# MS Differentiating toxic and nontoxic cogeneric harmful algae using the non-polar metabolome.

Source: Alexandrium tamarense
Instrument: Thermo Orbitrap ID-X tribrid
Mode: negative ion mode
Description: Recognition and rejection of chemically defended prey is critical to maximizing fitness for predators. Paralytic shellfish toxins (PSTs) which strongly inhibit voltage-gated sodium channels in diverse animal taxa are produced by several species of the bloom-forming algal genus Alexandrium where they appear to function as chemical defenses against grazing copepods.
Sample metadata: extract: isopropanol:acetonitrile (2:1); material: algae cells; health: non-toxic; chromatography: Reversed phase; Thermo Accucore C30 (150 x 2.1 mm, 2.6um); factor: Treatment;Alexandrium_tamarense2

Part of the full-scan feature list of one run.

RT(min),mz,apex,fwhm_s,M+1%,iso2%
0.89,464.119,1.6e5,7,-,-
0.89,387.184,1.5e5,5,-,-
0.89,154.869,1.4e5,6,-,-
0.89,369.192,1.3e5,9,-,-
0.90,689.404,6.7e5,8,45,35
0.90,165.837,4.3e5,7,-,-
0.90,465.190,2.5e5,9,-,-
0.90,242.177,2.2e5,6,-,-
0.90,709.453,2.2e5,7,36,-
0.90,423.179,2.1e5,11,-,-
0.90,501.196,1.8e5,6,-,-
0.90,520.350,1.7e5,6,-,-
0.90,189.008,1.7e5,18,-,-
0.90,357.192,1.4e5,9,-,-
0.90,167.834,1.4e5,9,-,-
0.90,510.168,1.3e5,4,-,-
0.90,271.109,1.3e5,5,-,-
0.90,343.176,1.1e5,8,-,-
0.90,449.150,7.3e5,8,-,-
0.90,350.126,6.5e5,7,-,-
0.90,325.129,5.7e5,8,21,-
0.90,385.166,4.1e5,8,31,-
0.90,288.937,4.0e5,11,-,-
0.90,1009.705,3.9e5,5,60,-
0.90,707.344,3.7e5,17,-,-
0.90,209.085,3.4e5,7,-,-
0.90,608.262,2.9e5,4,-,-
0.90,323.186,2.4e5,9,-,-
0.90,711.469,2.2e5,7,-,-
0.90,257.820,2.0e5,7,-,-
0.90,341.160,1.8e5,8,-,-
0.90,229.091,1.7e5,6,-,-
0.90,311.114,1.6e5,7,-,-
0.90,415.234,1.5e5,12,-,-
0.90,235.098,1.4e5,8,-,-
0.90,423.203,1.4e5,7,-,-
0.90,309.135,1.4e5,8,-,-
0.90,797.423,1.4e5,11,-,-
0.90,357.155,1.4e5,7,-,-
0.90,402.917,1.4e5,12,-,-
0.90,415.161,1.3e5,4,-,-
0.90,431.229,1.3e5,11,-,-
0.90,483.216,1.3e5,9,-,-
0.90,246.960,1.3e5,7,-,-
0.90,223.098,1.2e5,7,-,-
0.90,343.139,1.2e5,8,-,-
0.90,237.114,1.2e5,8,-,-
0.90,387.202,1.2e5,9,-,-
0.91,606.264,2.6e5,6,51,-
0.91,399.166,2.5e5,6,-,-
0.91,293.140,1.8e5,7,-,-
0.91,221.118,1.8e5,10,-,-
0.91,1522.998,1.4e5,7,92,-
0.91,383.153,1.4e5,9,-,-
0.91,255.124,1.4e5,8,-,-
0.91,319.155,1.4e5,8,-,-
0.91,723.410,1.3e5,9,-,-
0.91,425.182,1.3e5,7,-,-
0.91,493.245,1.3e5,11,-,-
0.91,688.323,1.3e5,4,-,-
0.91,385.169,1.2e5,7,-,-
0.91,495.261,1.2e5,14,-,-
0.91,383.207,1.2e5,11,-,-
0.91,285.171,1.2e5,10,-,-
0.91,301.166,1.2e5,8,-,-
0.91,443.229,1.1e5,11,-,-
0.92,709.359,2.1e5,7,42,-
0.92,437.201,2.0e5,6,-,-
0.92,662.341,1.6e5,16,-,-
0.92,321.171,1.5e5,8,-,-
0.92,359.163,1.4e5,10,-,-
0.92,741.349,1.4e5,5,-,-
0.92,397.223,1.3e5,12,-,-
0.92,457.208,1.2e5,4,-,-
0.92,459.162,1.2e5,7,-,-
0.92,469.245,1.2e5,6,-,-
0.92,429.213,1.2e5,8,-,-
0.92,333.171,1.2e5,11,-,-
0.93,263.129,2.2e5,9,-,-
0.93,677.299,2.2e5,8,-,-
0.93,341.197,2.1e5,9,-,-
0.93,833.438,1.8e5,4,-,-
0.93,560.299,1.6e5,7,-,-
0.93,229.145,1.5e5,9,-,-
0.93,441.177,1.4e5,5,-,-
0.93,255.161,1.4e5,9,-,-
0.93,241.145,1.3e5,10,-,-
0.93,723.338,1.3e5,16,61,-
0.93,497.222,1.3e5,9,-,-
0.93,163.897,1.2e5,8,-,-
0.93,301.119,1.1e5,5,-,-
0.93,501.271,1.1e5,7,-,-
0.94,564.321,4.6e5,8,-,-
0.94,725.354,2.3e5,7,-,-
0.94,571.275,1.8e5,9,-,-
0.94,573.291,1.8e5,10,-,-
0.94,708.347,1.4e5,19,-,-
0.94,373.150,1.3e5,11,-,-
0.94,501.227,1.2e5,8,-,-
0.94,315.181,1.2e5,8,-,-
